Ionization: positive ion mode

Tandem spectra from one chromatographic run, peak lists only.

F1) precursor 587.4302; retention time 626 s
peak(151.035, 3)  peak(175.135, 6)  peak(179.070, 3)  peak(187.942, 3)  peak(206.897, 3)  peak(211.090, 4)  peak(269.136, 3)  peak(299.294, 4)  peak(311.159, 3)  peak(323.310, 3)  peak(327.012, 3)  peak(419.044, 3)  peak(420.219, 3)  peak(421.127, 5)  peak(558.006, 6)  peak(574.915, 3)  peak(584.399, 4)  peak(587.432, 100)

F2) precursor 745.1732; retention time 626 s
peak(87.052, 15)  peak(118.979, 12)  peak(211.093, 11)  peak(228.142, 15)  peak(269.159, 15)  peak(304.263, 11)  peak(309.277, 12)  peak(379.236, 13)  peak(381.258, 16)  peak(454.972, 13)  peak(544.933, 11)  peak(657.431, 13)  peak(722.187, 12)  peak(726.829, 15)  peak(742.506, 16)  peak(743.516, 27)  peak(743.601, 13)  peak(745.172, 100)

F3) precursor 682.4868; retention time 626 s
peak(158.972, 12)  peak(165.077, 13)  peak(185.090, 20)  peak(229.014, 13)  peak(272.182, 15)  peak(291.199, 12)  peak(333.241, 12)  peak(371.768, 13)  peak(382.235, 17)  peak(559.506, 14)  peak(618.037, 12)  peak(678.792, 12)  peak(679.454, 17)  peak(679.809, 17)  peak(680.460, 20)  peak(680.709, 13)  peak(680.980, 20)  peak(682.491, 100)

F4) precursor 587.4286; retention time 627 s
peak(115.028, 3)  peak(210.079, 3)  peak(235.115, 4)  peak(249.039, 3)  peak(253.057, 4)  peak(283.044, 3)  peak(317.217, 6)  peak(341.177, 4)  peak(349.200, 4)  peak(362.145, 3)  peak(443.349, 3)  peak(522.314, 4)  peak(584.739, 4)  peak(585.288, 4)  peak(585.332, 3)  peak(585.414, 9)  peak(585.447, 11)  peak(587.432, 100)

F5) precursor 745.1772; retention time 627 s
peak(175.132, 11)  peak(273.187, 14)  peak(357.035, 12)  peak(360.748, 12)  peak(383.930, 13)  peak(483.026, 14)  peak(575.387, 14)  peak(640.916, 11)  peak(674.992, 14)  peak(720.655, 13)  peak(736.171, 11)  peak(741.712, 12)  peak(742.038, 12)  peak(742.262, 13)  peak(743.040, 12)  peak(743.202, 14)  peak(743.616, 17)  peak(745.179, 100)

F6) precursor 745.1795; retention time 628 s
peak(173.150, 13)  peak(222.914, 15)  peak(239.035, 12)  peak(307.330, 10)  peak(311.295, 10)  peak(345.248, 12)  peak(380.240, 16)  peak(517.452, 10)  peak(583.372, 10)  peak(734.942, 13)  peak(742.172, 15)  peak(742.401, 19)  peak(742.456, 24)  peak(742.734, 18)  peak(743.006, 22)  peak(743.284, 11)  peak(743.384, 12)  peak(745.180, 100)

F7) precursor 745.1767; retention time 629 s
peak(99.082, 10)  peak(208.105, 7)  peak(215.146, 21)  peak(222.134, 7)  peak(253.258, 6)  peak(274.192, 7)  peak(286.864, 8)  peak(295.007, 6)  peak(466.291, 9)  peak(661.954, 10)  peak(678.948, 7)  peak(702.024, 7)  peak(726.160, 7)  peak(741.494, 10)  peak(742.062, 8)  peak(743.509, 30)  peak(743.554, 11)  peak(745.172, 100)

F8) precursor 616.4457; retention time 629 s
peak(212.916, 46)  peak(227.925, 68)  peak(229.920, 29)  peak(248.915, 28)  peak(267.939, 60)  peak(287.953, 34)  peak(311.959, 34)  peak(331.949, 40)  peak(334.924, 28)  peak(349.958, 29)  peak(351.966, 37)  peak(391.970, 33)  peak(393.974, 75)  peak(415.962, 31)  peak(455.991, 50)  peak(540.008, 100)  peak(558.012, 55)  peak(616.445, 71)

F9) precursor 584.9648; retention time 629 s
peak(85.102, 92)  peak(136.055, 95)  peak(183.197, 68)  peak(190.908, 89)  peak(224.061, 71)  peak(239.146, 100)  peak(251.119, 74)  peak(277.730, 68)  peak(353.153, 68)  peak(364.301, 82)  peak(397.187, 76)  peak(453.978, 68)  peak(474.407, 82)  peak(540.988, 66)  peak(544.569, 95)  peak(561.164, 76)  peak(569.239, 82)  peak(583.395, 87)

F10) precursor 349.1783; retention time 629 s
peak(95.090, 3)  peak(147.076, 3)  peak(167.023, 7)  peak(178.996, 5)  peak(213.005, 3)  peak(225.110, 3)  peak(232.978, 5)  peak(234.102, 3)  peak(241.039, 3)  peak(278.150, 5)  peak(280.207, 3)  peak(305.097, 3)  peak(329.187, 3)  peak(333.175, 3)  peak(333.200, 3)  peak(347.155, 10)  peak(347.183, 14)  peak(349.183, 100)

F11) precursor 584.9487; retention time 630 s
peak(113.128, 80)  peak(143.042, 66)  peak(147.944, 57)  peak(163.069, 57)  peak(178.982, 57)  peak(209.115, 60)  peak(234.077, 80)  peak(249.109, 71)  peak(251.012, 66)  peak(265.103, 66)  peak(267.157, 86)  peak(277.216, 100)  peak(299.884, 80)  peak(339.169, 74)  peak(349.965, 57)  peak(515.265, 63)  peak(558.016, 69)  peak(583.282, 86)

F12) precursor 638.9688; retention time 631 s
peak(123.039, 7)  peak(175.127, 9)  peak(199.049, 7)  peak(208.933, 7)  peak(224.966, 7)  peak(323.296, 12)  peak(335.185, 9)  peak(390.182, 7)  peak(570.895, 7)  peak(586.055, 8)  peak(599.302, 7)  peak(614.034, 7)  peak(636.107, 9)  peak(636.460, 12)  peak(636.918, 7)  peak(637.340, 8)  peak(637.450, 50)  peak(638.973, 100)
